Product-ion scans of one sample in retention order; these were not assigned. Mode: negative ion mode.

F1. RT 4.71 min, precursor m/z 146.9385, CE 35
    m/z (Th)        I (%)
=========================
     61.9881          100

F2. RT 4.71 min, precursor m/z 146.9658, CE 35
    m/z (Th)        I (%)
=========================
     61.9881          100

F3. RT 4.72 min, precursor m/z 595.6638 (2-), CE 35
    m/z (Th)        I (%)
=========================
     78.9587           36
     96.9692            7
    111.0197           11
    158.9250           18
    176.9352            4
    272.9573           14
    323.0289            7
    384.9836            9
    402.9948           24
    442.1934            8
    586.6580            4
    595.6632          100
    603.2612            9
    788.3337            9

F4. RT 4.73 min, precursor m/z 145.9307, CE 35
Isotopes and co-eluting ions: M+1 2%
    m/z (Th)        I (%)
=========================
     61.9879          100
     62.8266           31
     82.6302           32
     83.2318           30
     87.3756           31
    102.4168           29
    112.7821           32

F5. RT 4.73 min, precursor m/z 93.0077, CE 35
    m/z (Th)        I (%)
=========================
     61.9130           82
     65.4820           82
     69.4436           89
     70.5271           84
     80.6769           76
     91.1226          100

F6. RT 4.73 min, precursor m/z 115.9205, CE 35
    m/z (Th)        I (%)
=========================
     51.3428           65
     56.3578           83
     62.2676           80
     64.0893           88
     65.5998           67
     67.9538           78
     99.5202           77
    103.5390           69
    104.4783           70
    115.9202          100

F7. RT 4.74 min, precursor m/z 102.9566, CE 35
    m/z (Th)        I (%)
=========================
     51.5695           90
     52.1336           78
     53.3779          100
     61.3856           93
     61.5250           77
     63.0098           79
     73.3852           89
     80.7306           77
     81.5485           86
     90.9299           94

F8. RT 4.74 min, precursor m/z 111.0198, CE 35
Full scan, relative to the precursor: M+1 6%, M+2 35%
    m/z (Th)        I (%)
=========================
     58.9641           82
     74.0740           96
     80.0983           80
    111.0198          100

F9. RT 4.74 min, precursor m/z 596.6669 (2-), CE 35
    m/z (Th)        I (%)
=========================
     78.9587           79
     96.9693           15
    111.0198           15
    158.9251           55
    272.9568           29
    323.0299            9
    384.9847           28
    402.9945           41
    403.9996           11
    442.1965           13
    596.6653          100
    603.2664           12
    604.2690           14
    789.3435           14

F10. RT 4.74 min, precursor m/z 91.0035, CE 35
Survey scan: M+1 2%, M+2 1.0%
    m/z (Th)        I (%)
=========================
     50.1674           99
     51.2911           87
     56.8007          100
     62.6530           86

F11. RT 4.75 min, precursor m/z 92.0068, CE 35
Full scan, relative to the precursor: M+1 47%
    m/z (Th)        I (%)
=========================
     50.0083           77
     54.0110           86
     54.8924           76
     55.0382           82
     55.0866           74
     59.9259           94
     60.0770           77
     60.9913           88
     61.9049           93
     65.0136           82
     65.0211           75
     76.9791           83
     84.0965          100
     87.0866           94

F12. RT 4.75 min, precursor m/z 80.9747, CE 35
    m/z (Th)        I (%)
=========================
     52.7618          100
     54.9219           93
     60.3238          100
     63.9805           85
     66.0141           95
     70.8213           89

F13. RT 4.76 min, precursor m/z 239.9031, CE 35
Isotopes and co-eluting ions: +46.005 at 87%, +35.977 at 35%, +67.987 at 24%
    m/z (Th)        I (%)
=========================
     53.1558           92
     54.1053          100
     58.8129           95
     62.4805           76
     64.9591           97
     75.6712           80
     76.1136           73
    155.0992           81
    184.3335           88
    231.2444           77

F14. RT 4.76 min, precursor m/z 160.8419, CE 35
    m/z (Th)        I (%)
=========================
     91.9829           43
    104.9861           72
    116.9627           53
    160.8418          100

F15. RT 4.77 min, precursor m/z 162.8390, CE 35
    m/z (Th)        I (%)
=========================
     50.0398           41
     62.0127           42
     82.8884           49
    104.9519           51
    118.9919           70
    154.0803           46
    162.8384          100

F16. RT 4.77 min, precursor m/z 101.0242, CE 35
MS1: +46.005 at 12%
    m/z (Th)        I (%)
=========================
     56.2985           88
     56.4120           88
     60.9481           99
     84.3195           90
     88.5338          100
     96.4293           81

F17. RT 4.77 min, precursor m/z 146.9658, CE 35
    m/z (Th)        I (%)
=========================
     61.9881          100

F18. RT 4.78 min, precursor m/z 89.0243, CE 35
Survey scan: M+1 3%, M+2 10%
    m/z (Th)        I (%)
=========================
     52.9922           17
     55.2220           14
     55.9278           14
     62.1705           13
     62.7500           11
     73.7262           14
     87.1286           14
     89.0241          100

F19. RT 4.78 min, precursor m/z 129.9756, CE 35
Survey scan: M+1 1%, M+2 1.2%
    m/z (Th)        I (%)
=========================
     61.9881          100

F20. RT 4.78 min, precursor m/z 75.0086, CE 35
    m/z (Th)        I (%)
=========================
     54.4539           14
     75.0085          100

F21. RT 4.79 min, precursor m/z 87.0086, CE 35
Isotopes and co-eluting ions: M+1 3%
    m/z (Th)        I (%)
=========================
     64.9598           91
     70.1326           80
     83.3197           85
     85.1914          100

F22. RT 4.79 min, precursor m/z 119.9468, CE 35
    m/z (Th)        I (%)
=========================
     52.0324            7
     57.9530            7
     61.9881          100
     65.8873            8

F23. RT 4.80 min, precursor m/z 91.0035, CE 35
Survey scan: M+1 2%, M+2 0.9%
    m/z (Th)        I (%)
=========================
     57.8670           94
     59.6312           91
     64.7877          100
     69.6110           93

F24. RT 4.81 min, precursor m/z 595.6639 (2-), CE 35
    m/z (Th)        I (%)
=========================
     78.9588           30
     96.9690            5
    111.0197            9
    158.9250           20
    173.5438            6
    272.9569           10
    305.0179            5
    323.0280            6
    384.9850           12
    402.9944           23
    442.1950            5
    595.6632          100
    603.2612           10
    788.3310            8

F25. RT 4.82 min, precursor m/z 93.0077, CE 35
    m/z (Th)        I (%)
=========================
     53.7539           94
     58.8177          100
     59.6447           86

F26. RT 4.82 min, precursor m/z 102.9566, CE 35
    m/z (Th)        I (%)
=========================
     54.0671           80
     58.0294           83
     59.9785           84
     90.9955          100

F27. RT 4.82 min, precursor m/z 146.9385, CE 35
    m/z (Th)        I (%)
=========================
     61.9881          100

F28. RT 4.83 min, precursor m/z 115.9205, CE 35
    m/z (Th)        I (%)
=========================
     50.6144           34
     72.5848           33
     79.2058           38
     95.4674           33
     99.9253          100
    100.2416           41
    115.9203           66

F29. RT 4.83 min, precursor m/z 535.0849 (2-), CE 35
    m/z (Th)        I (%)
=========================
     59.3242           13
     63.4933           13
     74.9038           12
     78.9587          100
    173.5444           30
    182.8644           12
    336.2931           13
    371.0497           13
    375.5890           17
    384.8388           14
    408.0107           24
    415.5640           13
    535.0860           29
   1000.4776           14

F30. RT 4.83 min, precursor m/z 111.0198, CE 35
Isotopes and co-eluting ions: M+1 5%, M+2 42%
    m/z (Th)        I (%)
=========================
     53.6094           89
     55.4679          100
     61.7194           87
     80.1168           90
     96.9895           99
    108.2847           95
    111.0195           90

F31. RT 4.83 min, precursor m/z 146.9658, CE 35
    m/z (Th)        I (%)
=========================
     61.9881          100

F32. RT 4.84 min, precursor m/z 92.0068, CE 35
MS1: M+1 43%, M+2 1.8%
    m/z (Th)        I (%)
=========================
     53.1344           91
     56.5064           94
     66.8564          100
     71.3770           83
     79.8101           87

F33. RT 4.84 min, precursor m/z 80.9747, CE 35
    m/z (Th)        I (%)
=========================
     50.5904          100
     50.5917           99
     59.3914           86
     65.3519           93
     74.4515           99

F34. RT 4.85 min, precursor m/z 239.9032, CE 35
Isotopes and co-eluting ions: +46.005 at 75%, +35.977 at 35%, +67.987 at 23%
    m/z (Th)        I (%)
=========================
     61.4270           98
     67.3316           87
     84.1294           80
    148.4742           77
    159.0130          100

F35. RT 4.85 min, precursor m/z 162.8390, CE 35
    m/z (Th)        I (%)
=========================
     53.0473           37
     61.9881           33
     94.0291           32
    106.0796           28
    118.9918           54
    130.9515           28
    162.8385          100

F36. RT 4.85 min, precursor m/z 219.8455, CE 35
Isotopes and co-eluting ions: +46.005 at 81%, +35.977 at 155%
    m/z (Th)        I (%)
=========================
     56.0367           60
     91.9284           65
    129.8669          100
    161.0692           72
    164.8539           72
    181.1014           78
    213.1842           74

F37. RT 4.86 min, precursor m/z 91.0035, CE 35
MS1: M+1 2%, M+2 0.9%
    m/z (Th)        I (%)
=========================
     53.7778           87
     59.5509           84
     67.9332           79
     77.2007          100

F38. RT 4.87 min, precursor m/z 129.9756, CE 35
    m/z (Th)        I (%)
=========================
     61.9881          100

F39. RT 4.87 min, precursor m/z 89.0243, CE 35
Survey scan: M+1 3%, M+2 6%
    m/z (Th)        I (%)
=========================
     58.8109           12
     59.8108           13
     66.9518           13
     74.2652           12
     80.6224           15
     86.7736           12
     89.0241          100

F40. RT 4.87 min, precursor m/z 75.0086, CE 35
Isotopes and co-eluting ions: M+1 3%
    m/z (Th)        I (%)
=========================
     50.0741           18
     61.0123           16
     62.5679           17
     75.0084          100

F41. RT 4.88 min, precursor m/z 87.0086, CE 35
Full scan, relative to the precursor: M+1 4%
    m/z (Th)        I (%)
=========================
     51.1250           89
     56.9782           87
     61.1406           84
     73.0981          100
     80.5655           83
     83.2677           83

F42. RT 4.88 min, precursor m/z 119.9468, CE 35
    m/z (Th)        I (%)
=========================
     56.8572            9
     61.9880          100
     70.2193            9
     72.7424            7
     81.6051            7

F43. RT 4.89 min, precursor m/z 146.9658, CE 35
    m/z (Th)        I (%)
=========================
     61.9881          100

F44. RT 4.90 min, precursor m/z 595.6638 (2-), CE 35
    m/z (Th)        I (%)
=========================
     78.9588           38
     96.9690            6
    111.0193            8
    158.9250           24
    272.9568           12
    305.0173            5
    323.0283            6
    384.9831           15
    402.9942           26
    442.1938           10
    586.6588            7
    595.6629          100
    603.2620           12
    788.3251            6

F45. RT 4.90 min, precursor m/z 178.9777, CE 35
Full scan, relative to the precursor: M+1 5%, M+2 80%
    m/z (Th)        I (%)
=========================
     61.0647           12
     90.9979           79
    134.9878          100
    148.0830           16

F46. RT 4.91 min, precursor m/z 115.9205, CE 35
    m/z (Th)        I (%)
=========================
     51.9921           34
     62.9631           38
     64.0620           40
     74.0244           38
     75.9532           35
     89.9016           34
     99.9253          100
     99.9288           31
    102.1278           37

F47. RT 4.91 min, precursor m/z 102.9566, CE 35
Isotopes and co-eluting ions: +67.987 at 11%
    m/z (Th)        I (%)
=========================
     50.1568           91
     57.8651           87
     59.3438           93
     74.9616           90
     85.3463           82
     85.5680          100

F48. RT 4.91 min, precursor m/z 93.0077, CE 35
    m/z (Th)        I (%)
=========================
     50.8237           72
     51.3050           81
     52.0802          100
     55.1662           71
     63.1469           84
     75.9705           73
     80.0118           71
     80.2149           73

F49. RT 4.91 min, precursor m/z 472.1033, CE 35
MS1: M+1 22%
    m/z (Th)        I (%)
=========================
     51.9901           49
     52.9377           48
     75.9471           49
    116.9736           46
    128.0349           77
    143.0460           79
    155.0168          100
    210.0889           61
    214.2426           46
    222.0126           49
    391.6752           52

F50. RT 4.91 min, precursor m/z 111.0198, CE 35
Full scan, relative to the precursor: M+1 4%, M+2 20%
    m/z (Th)        I (%)
=========================
     51.5646           81
     53.2052           83
     54.6356          100
     55.7871           82
     56.3535           85
     57.2536           89
     60.2049           87
     61.9394           80
     79.7364           75
    108.0784           83

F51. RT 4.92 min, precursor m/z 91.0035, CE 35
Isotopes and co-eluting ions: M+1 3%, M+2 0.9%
    m/z (Th)        I (%)
=========================
     58.9984           97
     73.9370           96
     81.0642           93
     81.0951          100

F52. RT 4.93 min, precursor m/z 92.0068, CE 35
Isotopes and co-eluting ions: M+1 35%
    m/z (Th)        I (%)
=========================
     54.3437           95
     56.1178          100
     58.0973           94
     68.0222           91
     77.3002           84
     80.8152           92
     84.3755           90

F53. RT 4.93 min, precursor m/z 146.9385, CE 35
    m/z (Th)        I (%)
=========================
     61.9881          100

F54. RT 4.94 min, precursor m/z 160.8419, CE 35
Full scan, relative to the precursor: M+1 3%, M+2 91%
    m/z (Th)        I (%)
=========================
     50.0068           23
     57.0675           21
     95.0558           22
    143.9115           21
    160.8418          100

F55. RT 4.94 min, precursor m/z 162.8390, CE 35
    m/z (Th)        I (%)
=========================
     61.9880           51
     73.0787           27
    106.0621           35
    118.9922           49
    119.0263           23
    142.1302           27
    162.8386          100

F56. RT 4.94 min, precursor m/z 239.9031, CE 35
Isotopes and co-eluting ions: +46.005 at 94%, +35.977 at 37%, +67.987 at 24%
    m/z (Th)        I (%)
=========================
     51.2323           91
     51.5145           85
     59.8096           76
     61.4851           71
     61.7757           85
    116.0980           83
    171.1582           88
    199.5644          100

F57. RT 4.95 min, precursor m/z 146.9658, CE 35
    m/z (Th)        I (%)
=========================
     61.9881          100

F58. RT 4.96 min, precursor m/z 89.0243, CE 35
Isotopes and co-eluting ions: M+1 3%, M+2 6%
    m/z (Th)        I (%)
=========================
     50.6072           13
     55.9059           13
     57.8219           13
     59.0135           14
     66.2824           16
     89.0241          100

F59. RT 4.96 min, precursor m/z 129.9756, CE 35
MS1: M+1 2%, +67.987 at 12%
    m/z (Th)        I (%)
=========================
     61.9881          100

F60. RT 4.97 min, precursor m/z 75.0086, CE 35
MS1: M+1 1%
    m/z (Th)        I (%)
=========================
     51.6702           16
     53.8979           13
     54.1075           14
     72.8115           16
     75.0085          100

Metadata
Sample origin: Vibrio cholerae
Instrument: Thermo Fusion Orbitrap
Sample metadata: material: bacterial cells; method: rp neg; strain: N16961 background; factor: mutanat; sample source: Bacterial origin
Study: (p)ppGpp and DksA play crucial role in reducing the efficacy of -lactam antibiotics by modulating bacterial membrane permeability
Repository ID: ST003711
